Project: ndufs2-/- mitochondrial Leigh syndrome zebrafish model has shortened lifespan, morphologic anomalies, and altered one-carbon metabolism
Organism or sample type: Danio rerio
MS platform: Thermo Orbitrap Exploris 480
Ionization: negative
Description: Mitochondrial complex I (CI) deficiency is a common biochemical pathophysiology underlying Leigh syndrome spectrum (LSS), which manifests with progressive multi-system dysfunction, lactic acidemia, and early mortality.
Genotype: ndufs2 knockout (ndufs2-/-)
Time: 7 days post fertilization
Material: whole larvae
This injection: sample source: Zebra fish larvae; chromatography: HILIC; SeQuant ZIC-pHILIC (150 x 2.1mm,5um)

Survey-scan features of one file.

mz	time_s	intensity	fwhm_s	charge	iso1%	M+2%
127.052	429	8.3e6	11	1	5	-
88.041	429	7.9e6	9	-	-	-
174.061	429	6.7e6	11	1	3	-
347.122	429	3.4e6	7	1	12	-
155.002	429	2.5e6	21	-	-	-
252.075	430	8.2e7	13	1	10	1
89.025	430	1.1e7	10	-	-	-
208.048	430	8.8e6	13	1	9	-
527.138	430	2.8e6	10	1	20	-
105.020	430	2.5e6	11	-	-	-
179.057	432	5.4e6	9	-	-	-
226.997	436	5.1e7	4	-	-	-
167.021	436	1.6e7	6	-	-	-
272.945	436	2.7e6	9	-	-	-
167.021	438	5.4e7	4	-	-	-
215.033	438	3.7e6	9	1	7	39
420.103	438	2.8e6	7	1	14	-
208.986	439	6.7e6	9	1	7	41
226.997	441	5.0e7	6	1	7	36
179.057	441	2.8e7	7	1	7	1
203.057	441	1.3e7	4	-	-	-
130.063	441	1.1e7	4	-	-	-
180.088	441	3.0e6	4	-	-	-
130.051	441	2.3e6	6	-	-	-
167.021	442	2.8e8	6	1	8	-
173.010	442	3.8e6	13	1	9	-
243.099	443	2.1e7	10	1	10	1
142.999	443	5.7e6	11	1	6	-
242.081	443	4.7e6	4	-	-	-
167.021	445	3.8e8	7	1	6	1
335.050	445	7.9e7	10	1	10	1
245.044	445	6.8e6	10	-	-	-
336.047	445	2.4e6	10	1	28	-
166.039	446	6.1e6	10	1	7	34
168.019	446	5.6e6	7	-	-	-
297.109	446	3.8e6	10	1	13	31
292.073	446	3.0e6	11	1	14	39
130.063	448	5.8e7	7	1	5	-
180.088	448	3.2e7	7	1	7	1
99.009	448	1.3e7	6	1	6	-
89.025	448	9.6e6	14	-	-	-
135.030	448	8.4e6	16	-	-	-
242.081	448	8.3e6	7	-	-	-
112.052	448	6.5e6	11	-	-	-
347.080	448	4.3e6	9	1	12	-
178.037	448	3.7e6	4	-	-	-
690.318	448	2.4e6	7	1	23	41
88.041	449	1.1e8	10	1	4	1
171.030	449	6.2e7	9	1	7	-
118.051	449	5.8e7	6	1	6	-
185.046	449	1.4e7	6	-	-	-
332.117	449	1.3e7	16	1	16	3
156.044	449	6.6e6	11	1	6	37
155.035	449	6.5e6	7	-	-	-
163.073	449	3.1e6	10	-	-	-
316.118	449	2.3e6	11	-	-	-
154.063	450	1.2e8	7	1	7	-
203.054	450	1.7e7	10	1	6	-
203.052	450	5.3e6	10	1	21	-
204.060	452	1.7e8	9	1	13	1
88.041	452	1.3e8	9	1	3	-
171.030	452	6.1e7	11	1	7	1
129.020	452	4.2e6	13	-	-	-
203.057	453	1.9e9	10	1	0	1
178.038	453	2.3e7	9	1	7	-
99.009	453	2.3e7	7	1	4	-
185.046	453	1.6e7	7	1	10	-
165.041	453	6.8e6	10	-	-	-
153.020	453	5.5e6	10	1	9	-
188.033	453	5.0e6	9	1	9	10
127.040	453	4.6e6	10	-	-	-
274.070	453	2.8e6	7	-	-	-
97.030	453	2.7e6	10	-	-	-
113.025	453	2.5e6	10	-	-	-
415.106	455	1.9e8	13	1	1	2
414.110	455	4.7e7	13	1	18	68
124.008	455	4.0e7	4	-	-	-
449.077	455	1.3e7	9	1	18	-
292.037	455	3.9e6	6	-	-	-
331.120	455	3.8e6	16	-	-	-
204.060	456	1.7e8	6	1	14	1
154.063	456	1.1e8	9	-	-	-
156.044	456	4.5e6	4	-	-	-
96.970	456	3.5e6	11	-	-	-
203.057	458	9.1e8	6	1	0	3
288.121	458	1.1e7	11	1	12	-
308.100	459	3.0e6	10	-	-	-
413.136	459	2.6e6	9	1	20	-
124.008	461	2.4e8	6	1	0	4
249.023	461	3.6e7	9	1	4	9
499.053	461	7.1e6	7	-	-	-
125.011	461	5.5e6	9	-	-	-
749.083	461	3.6e6	6	-	-	-
624.068	461	3.3e6	7	1	14	29
108.013	461	3.0e6	7	-	-	-
874.098	461	2.8e6	7	1	23	30
124.008	462	2.1e8	7	1	0	1
271.005	462	5.5e6	14	-	-	-
292.037	462	4.8e6	10	1	10	-
127.052	462	2.5e6	4	-	-	-
145.062	463	1.0e8	6	1	16	-
407.101	463	2.4e6	9	1	12	-
145.062	465	2.0e8	6	1	0	1
124.008	465	1.6e8	6	1	0	-
167.021	465	1.2e7	10	-	-	-
195.052	465	9.9e6	10	1	8	1
89.025	466	1.0e7	21	-	-	-
787.119	466	4.0e6	10	1	27	4
112.052	466	3.2e6	9	-	-	-
145.062	468	3.0e8	4	1	0	1
127.052	468	1.8e7	6	1	5	-
128.036	468	1.0e7	9	-	-	-
313.114	468	3.0e6	7	1	12	-
145.062	469	2.5e8	7	1	0	1
540.055	469	2.3e7	11	1	16	3
146.066	469	1.7e7	9	1	2	-
154.063	469	1.5e7	9	-	-	-
662.104	469	9.0e6	11	1	25	3
131.047	471	3.3e6	4	-	-	-
155.002	471	2.5e6	39	-	-	-
102.056	472	1.4e7	7	1	5	-
231.099	472	4.0e6	10	1	8	-
175.025	473	1.6e7	4	-	-	-
130.088	473	3.5e6	23	-	-	-
131.047	475	1.3e7	7	1	4	-
102.056	475	1.2e7	11	1	5	-
208.986	475	7.5e6	21	1	6	37
142.999	475	6.7e6	14	1	6	-
174.017	475	4.4e6	7	-	-	-
226.997	476	4.0e7	13	1	6	33
195.052	476	5.9e6	14	-	-	-
173.010	476	5.3e6	16	1	5	3
99.009	476	2.8e6	24	-	-	-
104.036	479	4.1e6	4	-	-	-
191.020	479	3.1e6	21	-	-	-
284.268	479	2.7e6	71	-	-	-
431.092	479	2.6e6	11	-	-	-
175.025	481	2.1e8	6	1	0	1
664.119	481	1.5e7	11	1	22	4
165.020	481	1.5e7	4	-	-	-
387.075	481	3.8e6	7	1	18	-
256.237	481	2.6e6	81	-	-	-
359.043	482	1.1e7	6	1	12	-
146.046	482	8.3e6	4	-	-	-
89.025	482	7.6e6	17	-	-	-
346.056	482	7.5e6	7	1	10	-
128.036	482	5.6e6	4	-	-	-
115.004	482	4.2e6	11	1	4	-
328.059	482	3.2e6	9	1	8	5
130.088	482	3.2e6	9	-	-	-
306.077	483	9.7e7	11	1	0	5
165.020	483	2.9e7	7	1	9	-
174.017	483	8.0e6	11	1	9	-
121.030	483	3.6e6	11	1	9	-
272.090	483	3.3e6	10	1	11	-
176.029	485	1.5e7	10	1	19	-
255.234	485	1.4e7	111	-	-	-
307.081	485	1.1e7	11	1	9	5
173.057	485	4.1e6	6	1	9	4
324.095	485	2.5e6	10	1	14	-
146.046	486	1.6e8	4	-	-	-
104.036	486	3.7e7	9	1	3	1
214.049	486	1.5e7	9	1	6	1
102.056	486	8.0e6	6	-	-	-
146.046	488	3.1e8	6	-	-	-
128.036	488	2.7e7	4	1	8	1
315.082	488	6.0e6	4	1	21	2
328.060	488	2.6e6	6	-	-	-
191.020	488	2.4e6	10	-	-	-
104.036	489	2.1e7	9	1	5	1
197.057	489	2.8e6	7	1	9	-
146.046	490	4.4e8	7	1	6	1
128.036	490	3.8e7	7	1	6	1
102.056	490	1.9e7	7	1	4	-
168.028	490	3.0e6	9	1	6	-
329.113	490	2.8e6	9	1	12	-
331.056	490	2.7e6	9	1	13	7
132.031	493	2.0e7	4	-	-	-
168.044	495	5.5e6	20	1	4	-
267.073	496	1.1e7	11	1	10	2
175.048	496	1.1e7	4	-	-	-
160.062	496	9.4e6	9	1	9	-
242.081	496	7.4e6	20	1	8	-
132.031	498	6.5e7	4	1	4	1
165.020	498	1.4e7	13	-	-	-
89.036	499	1.1e7	4	1	3	-
112.052	499	2.9e6	33	-	-	-
373.084	499	2.9e6	4	1	11	-
308.086	499	2.6e6	9	1	8	-
116.072	499	2.5e6	30	-	-	-
175.048	502	3.3e7	10	1	4	1
351.102	502	1.5e7	9	1	8	2
89.025	502	7.6e6	26	-	-	-
373.085	502	4.1e6	6	1	7	-
188.057	502	3.9e6	6	-	-	-
428.028	502	2.7e6	10	1	12	-
132.042	503	2.1e7	9	1	3	-
89.036	503	1.0e7	7	1	3	-
449.094	503	2.9e6	7	1	11	-
273.039	505	4.6e7	9	1	8	2
291.084	505	7.3e6	9	1	11	2
188.057	506	2.8e7	4	1	11	1
110.986	506	6.1e6	10	-	-	-
248.974	506	3.9e6	38	-	-	-
302.100	506	3.3e6	11	1	14	-
231.063	508	6.4e6	9	1	9	2
188.057	509	3.5e7	6	1	9	1
161.046	509	4.7e6	9	1	7	-
261.074	509	3.1e6	9	1	12	-
147.030	509	2.6e6	9	-	-	-
275.126	510	9.0e7	6	1	14	1
174.041	510	9.2e6	4	-	-	-
297.108	510	5.5e6	6	1	10	-
140.012	510	3.9e6	4	-	-	-
191.020	510	3.9e6	17	1	8	-
131.035	512	6.3e6	6	1	10	-
171.007	512	5.2e6	4	-	-	-
242.081	512	2.6e6	9	-	-	-
382.101	512	2.5e6	9	1	15	-
174.041	513	7.3e7	4	-	-	-
257.115	513	1.2e7	9	1	11	1
447.140	515	2.4e6	7	1	19	-
131.035	516	1.3e7	9	1	5	-
147.030	516	2.8e6	7	-	-	-
281.032	516	2.6e6	6	-	-	-
171.007	518	4.2e7	9	1	3	1
210.029	518	3.0e7	4	-	-	-
140.012	518	2.8e7	7	1	3	1
179.057	518	1.1e7	6	1	7	-
200.033	518	2.6e6	9	-	-	-
175.045	519	2.5e7	7	1	3	1
239.078	519	7.7e6	9	1	8	-
88.041	519	7.0e6	26	-	-	-
128.036	519	4.6e6	7	-	-	-
382.043	519	4.1e6	7	1	8	-
346.055	519	4.0e6	7	1	8	-
174.041	520	3.9e8	10	1	6	1
171.007	520	3.3e7	10	1	4	2
130.051	520	4.8e6	10	1	6	-
147.030	520	4.1e6	4	-	-	-
114.020	520	3.9e6	10	1	5	-
156.031	520	2.6e6	11	-	-	-
211.026	522	2.3e6	10	-	-	-
210.029	523	1.8e8	10	1	4	1
421.065	523	6.7e7	9	1	9	2
96.970	523	2.6e7	6	-	-	-
632.102	523	2.5e7	9	1	13	3
192.018	523	1.8e7	10	1	4	1
843.138	523	1.2e7	9	1	17	5
289.996	523	1.1e7	9	1	4	1
1054.174	523	5.4e6	7	1	31	6
176.936	523	4.2e6	9	-	-	-
120.981	523	3.5e6	10	-	-	-
501.032	523	2.7e6	9	1	10	-
158.926	523	2.3e6	9	-	-	-
606.076	525	7.5e7	7	1	20	-
302.534	525	3.3e6	7	2	22	-
96.970	526	2.1e7	13	-	-	-
112.052	526	9.7e6	21	1	4	-
221.061	526	3.6e6	4	1	15	-
232.011	526	3.5e6	14	-	-	-
128.011	528	3.0e6	27	1	5	-
117.020	529	8.7e6	4	-	-	-
128.036	529	8.7e6	14	1	7	-
613.141	529	5.9e6	13	1	21	5
156.031	529	4.9e6	7	1	7	-
165.020	529	3.4e6	29	-	-	-
221.061	530	1.0e7	7	1	5	4
445.054	530	3.9e6	10	1	11	-
344.039	530	2.3e6	9	-	-	-
147.030	532	8.5e6	7	1	6	1
129.020	532	3.3e6	10	1	6	-
399.047	533	2.8e6	6	1	16	-
291.084	535	3.6e6	11	1	11	-
117.020	536	3.9e7	6	1	6	1
229.012	536	7.6e6	11	1	5	1
194.947	538	3.7e7	6	-	-	-
176.936	538	2.5e7	6	-	-	-
426.023	538	5.4e6	11	1	10	-
174.947	539	2.4e6	17	-	-	-
96.970	540	8.9e7	4	1	0	1
292.924	540	4.7e6	10	-	-	-
414.847	540	3.1e6	10	1	5	4
140.918	540	2.5e6	11	-	-	-
96.970	542	7.6e7	7	1	0	1
194.947	542	4.1e7	9	1	0	2
176.936	542	2.8e7	9	-	-	-
220.884	542	4.3e6	7	-	-	-
145.015	543	9.4e6	6	-	-	-
101.025	543	5.1e6	7	-	-	-
96.970	546	5.8e7	10	-	-	-
248.974	548	3.1e6	46	-	-	-
145.015	549	2.9e7	6	1	6	1
259.023	549	1.6e7	10	1	7	2
133.015	549	2.9e6	4	-	-	-
357.000	549	2.7e6	11	-	-	-
291.084	550	2.4e6	7	-	-	-
259.023	552	1.5e7	10	1	8	2
289.034	552	1.4e7	10	1	7	2
112.052	553	4.5e6	26	-	-	-
88.041	553	3.3e6	9	-	-	-
128.011	553	2.9e6	27	-	-	-
134.018	555	8.2e6	6	-	-	-
283.265	556	1.3e7	24	-	-	-
115.004	556	9.9e6	6	-	-	-
256.237	556	2.4e6	54	-	-	-
308.993	558	2.9e6	6	1	15	4
425.082	558	2.3e6	11	1	14	12
133.015	559	2.8e8	9	1	0	1
275.022	559	3.5e7	9	1	8	2
134.018	559	1.2e7	7	-	-	-
274.026	559	9.4e6	9	1	7	31
163.025	559	6.8e6	13	1	7	-
305.033	559	2.9e6	9	1	9	-
115.004	560	2.0e7	7	1	4	1
89.025	560	5.0e6	21	-	-	-
134.018	565	3.6e6	7	1	3	-
572.115	565	3.1e6	10	-	-	-
565.049	566	4.9e7	10	1	16	3
505.990	566	4.9e7	4	-	-	-
210.008	566	3.0e6	9	1	5	-
135.030	568	6.4e6	4	-	-	-
284.979	568	6.1e6	4	-	-	-
284.268	568	2.6e6	47	-	-	-
259.023	569	3.0e7	10	1	7	2
221.031	569	4.5e6	9	1	7	-
255.234	570	1.3e7	222	-	-	-
128.036	570	3.3e6	10	-	-	-
88.041	570	2.9e6	24	-	-	-
284.979	572	2.7e7	12	1	4	1
264.475	572	9.1e6	6	1	4	-
198.005	572	3.3e6	6	1	13	-
252.491	572	3.1e6	7	-	-	-
505.979	572	2.7e6	13	-	-	-
293.987	572	2.7e6	14	-	-	-
312.465	572	2.4e6	7	-	-	-
516.974	573	5.6e7	12	2	32	-
293.487	573	2.7e7	9	-	-	-
135.030	573	2.1e7	9	1	4	1
528.460	573	8.6e6	12	2	59	-
207.015	573	7.6e6	10	1	8	-
517.973	573	6.0e6	10	2	32	-
263.976	573	5.6e6	12	2	42	-
625.936	573	4.7e6	17	1	19	16
217.004	573	4.2e6	9	1	11	-
294.485	573	3.9e6	10	2	19	-
281.464	573	3.4e6	10	-	-	-
505.989	575	3.0e8	16	1	12	3
587.980	575	7.0e7	16	1	18	13
263.476	575	6.1e7	12	1	4	1
426.023	575	3.5e7	12	1	11	2
527.959	575	3.4e7	12	1	7	6
781.457	575	9.6e6	12	2	70	-
201.026	575	8.3e6	10	1	6	18
1034.955	575	8.2e6	12	1	36	15
152.987	575	4.9e6	10	-	-	-
1012.986	575	4.3e6	12	1	25	8
603.958	575	4.2e6	13	1	11	-
524.963	575	3.7e6	10	1	8	-
770.473	575	3.5e6	9	2	59	-
545.970	575	3.3e6	12	1	14	16
285.978	575	3.3e6	14	2	22	-
293.988	575	3.1e6	14	-	-	-
392.904	575	2.8e6	12	-	-	-
285.479	575	2.4e6	12	2	49	-
506.987	576	5.7e6	12	-	-	-
301.475	576	4.2e6	12	-	-	-
263.978	576	3.8e6	14	1	5	-
134.048	576	2.8e6	10	-	-	-
133.015	578	1.1e7	10	-	-	-
527.971	578	4.3e6	20	1	12	3
112.052	579	3.1e6	10	-	-	-
128.036	580	3.8e6	9	-	-	-
134.048	580	2.6e6	13	-	-	-
128.011	580	2.6e6	47	-	-	-
89.025	582	4.4e6	16	-	-	-
135.030	583	7.7e6	11	-	-	-
165.020	583	2.6e6	11	-	-	-
191.020	585	5.0e6	24	-	-	-
221.031	585	3.8e6	10	1	8	-
291.084	585	2.4e6	26	-	-	-
611.146	586	3.9e7	6	1	25	10
250.040	586	4.3e6	7	1	10	5
306.077	588	3.5e6	11	1	12	5
128.036	588	3.0e6	11	-	-	-
742.070	588	2.7e6	13	1	22	6
305.070	589	9.0e6	11	2	25	-
633.128	589	2.3e6	13	1	20	9
191.020	590	6.0e6	4	-	-	-
203.057	592	6.7e6	19	-	-	-
236.024	592	4.9e6	10	1	7	5
112.052	592	3.0e6	10	-	-	-
88.041	592	2.3e6	9	-	-	-
191.020	595	7.1e6	13	1	6	-
184.986	598	4.3e6	7	-	-	-
96.970	598	3.9e6	13	-	-	-
165.020	598	3.0e6	17	1	10	-
168.982	599	4.3e6	9	1	3	6
205.036	600	3.6e6	10	1	9	-
89.025	602	3.9e6	7	-	-	-
